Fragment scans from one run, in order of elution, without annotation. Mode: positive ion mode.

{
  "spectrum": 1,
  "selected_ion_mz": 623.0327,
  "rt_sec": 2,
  "mz_array": [283.9304,320.0849,351.9542,393.9625,413.2609,416.9572,452.0541,475.9925,477.9730,540.0049,540.6998,558.0229,623.0364],
  "intensity_array": [46,46,57,31,41,39,54,30,36,64,33,48,100]
}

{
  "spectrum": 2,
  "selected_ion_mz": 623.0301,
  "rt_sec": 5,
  "mz_array": [211.1820,292.0061,327.1296,352.9412,393.9697,450.9556,475.9933,477.9973,540.0052,541.0040,558.0124,623.0336],
  "intensity_array": [58,50,46,38,34,48,51,59,100,45,57,89]
}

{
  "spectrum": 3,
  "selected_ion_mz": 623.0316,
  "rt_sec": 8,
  "mz_array": [290.9235,336.9461,353.9617,354.0045,354.9327,358.9552,363.9288,393.9757,413.9879,462.9518,464.9772,475.9937,477.9792,538.0324,540.0044,558.0152,623.0339],
  "intensity_array": [94,50,60,62,50,51,52,34,37,55,54,78,63,53,76,68,100]
}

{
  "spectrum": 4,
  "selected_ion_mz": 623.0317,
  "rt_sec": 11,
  "mz_array": [287.9492,297.3708,331.9521,415.4763,425.8019,446.9964,455.9814,476.0034,477.9872,495.9992,540.0078,549.6781,558.0222,620.0391,623.0331],
  "intensity_array": [22,38,26,23,39,35,30,25,41,52,100,36,47,33,52]
}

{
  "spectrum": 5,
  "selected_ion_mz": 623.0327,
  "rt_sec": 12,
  "mz_array": [289.9409,332.9801,384.8397,393.9671,413.9856,414.2653,414.9799,455.9874,475.9949,476.9970,477.9822,479.0015,540.0068,588.9556,623.0301],
  "intensity_array": [26,28,26,25,28,23,23,43,17,17,33,20,78,26,100]
}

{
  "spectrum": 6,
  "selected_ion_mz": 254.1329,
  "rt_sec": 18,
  "mz_array": [83.0514,93.0356,98.0510,99.0531,110.0601,111.0622,122.0847,123.0844,125.0572,126.0612,140.0542,154.0573,156.0602,167.1006,168.1049,194.1063,195.0908,196.0950],
  "intensity_array": [7,14,28,8,39,6,10,5,60,5,13,13,4,35,5,13,100,11]
}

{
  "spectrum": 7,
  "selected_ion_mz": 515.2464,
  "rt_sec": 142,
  "mz_array": [86.0967,98.0248,112.0546,116.0720,127.0881,155.8787,162.0896,186.1251,215.1439,256.1335,259.0885,279.1307,294.0481,302.1365,303.1401,309.1196,324.1883,330.1391],
  "intensity_array": [18,18,18,17,22,18,18,27,23,22,23,20,22,100,45,27,20,18]
}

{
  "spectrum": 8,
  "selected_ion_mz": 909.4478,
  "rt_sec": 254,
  "mz_array": [85.0339,132.0998,175.0703,213.0904,215.1470,229.1584,244.1431,288.1299,350.1816,357.2102,360.1836,470.2697,553.3746,558.2269,574.3608,574.4245,812.3949,909.4520],
  "intensity_array": [8,7,7,7,8,11,11,8,8,8,11,7,9,8,7,9,8,100]
}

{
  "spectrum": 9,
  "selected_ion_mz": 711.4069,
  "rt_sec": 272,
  "mz_array": [215.1380,227.1010,229.1216,242.1435,326.1687,344.1803,345.1824,384.2399,399.2538,455.2588,472.2395,496.3126,497.3233,519.7327,540.8215,583.3227,708.3762,711.4131],
  "intensity_array": [12,35,11,10,10,100,21,10,10,15,14,20,19,9,10,20,11,15]
}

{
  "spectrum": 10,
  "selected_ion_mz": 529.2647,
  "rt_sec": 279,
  "mz_array": [110.0683,130.0658,183.1517,209.1125,211.0632,227.1175,228.1193,229.1530,233.0943,255.1126,256.1142,256.9767,257.1168,283.1056,284.1074,365.0060,380.1554,380.1837],
  "intensity_array": [4,13,4,4,4,100,11,19,4,82,26,4,7,23,9,5,8,4]
}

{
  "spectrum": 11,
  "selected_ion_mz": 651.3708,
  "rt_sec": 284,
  "mz_array": [88.0627,102.0665,110.0389,120.0929,129.0529,147.0760,149.0158,153.0148,209.1007,215.1343,244.1260,245.1279,309.1822,331.1536,440.2495,468.2823,575.2133,583.3663],
  "intensity_array": [14,14,14,16,15,14,14,17,17,18,100,21,40,15,14,15,15,14]
}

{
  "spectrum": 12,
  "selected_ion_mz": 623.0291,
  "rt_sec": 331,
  "mz_array": [150.9714,211.1272,260.1611,287.9407,309.2104,323.1546,329.2727,379.9770,382.9783,385.1405,385.9915,409.2821,413.9930,438.2180,448.8519,455.9872,519.2841,623.0323],
  "intensity_array": [60,54,49,51,48,56,48,51,49,58,51,50,70,83,50,64,57,100]
}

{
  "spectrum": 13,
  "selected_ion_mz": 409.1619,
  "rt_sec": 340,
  "mz_array": [99.0411,110.0582,116.0671,125.0407,156.1047,165.0465,183.1092,212.1280,240.1402,240.9974,252.0207,281.0902,286.1021,287.1488,307.9919,358.8276,369.1701,409.1599],
  "intensity_array": [18,13,14,13,16,12,14,13,14,16,12,13,15,13,14,14,13,100]
}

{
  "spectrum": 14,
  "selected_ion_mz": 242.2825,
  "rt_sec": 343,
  "mz_array": [82.9822,92.0278,103.0614,112.9907,116.0519,130.0686,145.0511,159.0677,159.1043,160.0696,161.1191,172.0745,173.0845,181.0920,185.0830,186.0990,196.1652,198.0855],
  "intensity_array": [11,15,9,11,12,11,13,100,12,22,10,51,9,10,10,11,12,10]
}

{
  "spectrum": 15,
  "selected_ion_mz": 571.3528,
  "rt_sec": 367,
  "mz_array": [112.0734,135.0011,185.1483,221.0800,246.7933,270.1894,286.1799,287.1855,297.1650,375.8148,381.1829,385.9991,426.0889,437.1922,438.1968,483.9948,484.2266,530.2725],
  "intensity_array": [13,12,12,15,11,12,100,12,13,12,12,12,12,16,15,12,13,13]
}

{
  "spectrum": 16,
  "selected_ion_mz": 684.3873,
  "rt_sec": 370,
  "mz_array": [135.0748,159.0639,176.0602,211.2251,270.1842,271.1866,271.2281,272.1971,273.2069,290.9842,303.1158,338.2424,437.1939,438.1926,525.0250,609.0436,613.3686,663.2626],
  "intensity_array": [7,8,6,6,100,21,7,10,6,8,6,7,49,12,6,8,6,7]
}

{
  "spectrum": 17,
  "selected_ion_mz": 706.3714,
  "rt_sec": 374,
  "mz_array": [87.0436,93.0184,178.1212,275.7400,319.0934,328.8147,400.8521,414.0171,437.1940,437.2820,438.2014,507.1197,556.9260,574.0430,574.7910,614.9805,634.8730,703.4609],
  "intensity_array": [8,8,9,7,8,8,7,7,100,10,23,7,10,8,7,8,9,8]
}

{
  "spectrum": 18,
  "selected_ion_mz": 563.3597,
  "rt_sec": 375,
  "mz_array": [87.0436,155.1052,168.1433,231.1564,272.2109,273.2073,281.3136,292.1668,293.1485,293.1716,294.1809,295.1833,304.1763,305.1791,310.1783,313.1836,382.0218,389.9619],
  "intensity_array": [5,6,5,5,5,5,5,59,6,12,100,25,5,5,11,5,5,5]
}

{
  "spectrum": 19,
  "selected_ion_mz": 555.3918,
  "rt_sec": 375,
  "mz_array": [131.0007,132.0996,140.0716,158.0579,162.9791,171.1364,223.0649,230.0515,246.9276,270.1843,271.1879,272.2000,273.2068,284.2013,285.2025,286.2195,288.1963,437.1802],
  "intensity_array": [6,5,6,11,6,6,6,6,6,49,8,52,13,100,35,7,32,6]
}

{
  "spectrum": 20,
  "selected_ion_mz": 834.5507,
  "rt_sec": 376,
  "mz_array": [119.0022,272.1983,273.2049,288.1928,292.1669,293.1690,293.9730,294.1824,295.1862,296.1835,310.1753,311.1779,312.1911,426.7664,563.3576,564.3698,565.3739,566.3870],
  "intensity_array": [3,6,4,5,56,12,3,100,18,5,4,4,9,3,4,4,5,3]
}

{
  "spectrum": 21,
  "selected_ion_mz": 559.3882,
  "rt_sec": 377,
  "mz_array": [270.1844,271.1858,272.1998,273.2020,274.2105,285.2022,288.1949,288.2415,289.1961],
  "intensity_array": [33,11,100,23,6,4,75,3,18]
}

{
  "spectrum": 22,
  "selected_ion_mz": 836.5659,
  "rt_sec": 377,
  "mz_array": [161.0231,203.2158,213.0754,237.1853,272.2069,273.2202,292.1676,293.1716,294.1824,295.1825,296.1860,312.1869,313.1892,563.3510,565.3748,620.0284,728.8029,758.9308],
  "intensity_array": [7,5,6,6,5,5,40,8,100,23,10,7,5,7,10,5,5,5]
}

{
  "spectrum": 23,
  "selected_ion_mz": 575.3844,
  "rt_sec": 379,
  "mz_array": [136.9297,139.1368,159.0667,164.9340,202.1067,224.0815,248.1412,280.1379,286.9026,288.1956,289.1973,294.1878,296.2440,302.1307,310.1899,407.8796,448.9992,480.1975],
  "intensity_array": [8,9,9,10,8,12,15,13,8,100,49,10,9,11,8,9,8,9]
}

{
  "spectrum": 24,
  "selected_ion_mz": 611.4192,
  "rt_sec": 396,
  "mz_array": [172.0709,201.1436,216.1037,226.1210,243.9186,254.2433,274.2624,297.3312,298.2150,299.2169,310.8442,311.0756,313.2266,314.2108,315.2111,481.2292,496.2238,519.1015],
  "intensity_array": [15,17,14,15,15,14,15,16,100,22,13,14,14,99,16,14,15,19]
}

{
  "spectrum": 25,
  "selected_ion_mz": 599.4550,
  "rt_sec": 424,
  "mz_array": [110.0708,130.9986,162.0722,296.1967,298.2165,299.2301,299.6726,300.2336,301.2352,308.0166,319.2254,322.2135,384.9266,416.8542,419.9079,452.1183,455.3790,477.0887],
  "intensity_array": [12,10,9,10,32,10,9,100,37,8,9,9,9,9,10,11,9,12]
}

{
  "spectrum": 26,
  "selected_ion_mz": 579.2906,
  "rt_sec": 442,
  "mz_array": [51.9530,133.0653,171.0009,245.0745,247.8276,269.0659,271.1799,274.7039,301.0633,301.1396,302.1434,302.2020,303.1413,321.2510,336.1870,340.1680,520.2936],
  "intensity_array": [4,4,3,4,3,4,3,3,4,100,20,4,13,3,4,3,3]
}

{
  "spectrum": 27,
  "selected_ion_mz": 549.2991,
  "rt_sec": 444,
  "mz_array": [104.9928,119.0063,150.0247,191.1741,219.1830,233.1112,249.1593,261.1681,263.1476,282.9825,332.2436,377.1794,379.1696,379.2330,380.1716,381.1836,469.1779,549.3057],
  "intensity_array": [39,9,9,12,15,30,9,9,11,11,12,10,100,10,49,14,12,15]
}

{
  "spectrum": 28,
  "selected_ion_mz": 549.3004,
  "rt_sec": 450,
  "mz_array": [104.9922,116.9940,127.0335,149.0181,164.9290,215.1019,228.0687,233.1107,280.9269,303.0020,325.2878,333.2888,341.1924,351.1343,372.2086,379.1704,380.1720,381.1852],
  "intensity_array": [26,7,7,11,5,14,6,24,7,7,6,6,6,6,6,100,17,6]
}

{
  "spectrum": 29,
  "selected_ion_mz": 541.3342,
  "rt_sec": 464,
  "mz_array": [96.9237,98.9144,121.1063,129.0739,187.0494,205.0566,211.1269,225.1485,226.1485,301.1433,333.7391,357.1912,371.2008,372.2026,395.2761,396.2818,483.3436,541.3326],
  "intensity_array": [11,10,9,9,10,10,12,17,10,9,13,14,14,12,56,10,9,100]
}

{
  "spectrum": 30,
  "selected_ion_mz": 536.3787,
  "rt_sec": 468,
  "mz_array": [102.0932,135.0037,156.0875,161.0917,167.1457,175.0467,185.1507,212.0964,238.1576,277.2313,283.2643,288.1977,340.3206,393.2317,395.2685,404.0952,424.1716,480.2943],
  "intensity_array": [17,16,14,14,16,14,17,14,14,15,30,18,100,16,18,17,14,15]
}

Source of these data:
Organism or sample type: Pseudomonas aeruginosa
Mass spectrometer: maXis
Preparation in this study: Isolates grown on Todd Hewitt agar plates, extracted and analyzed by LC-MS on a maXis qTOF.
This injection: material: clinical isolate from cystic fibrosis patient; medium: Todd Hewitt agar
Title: CF Strains Todd Hewitt Agar
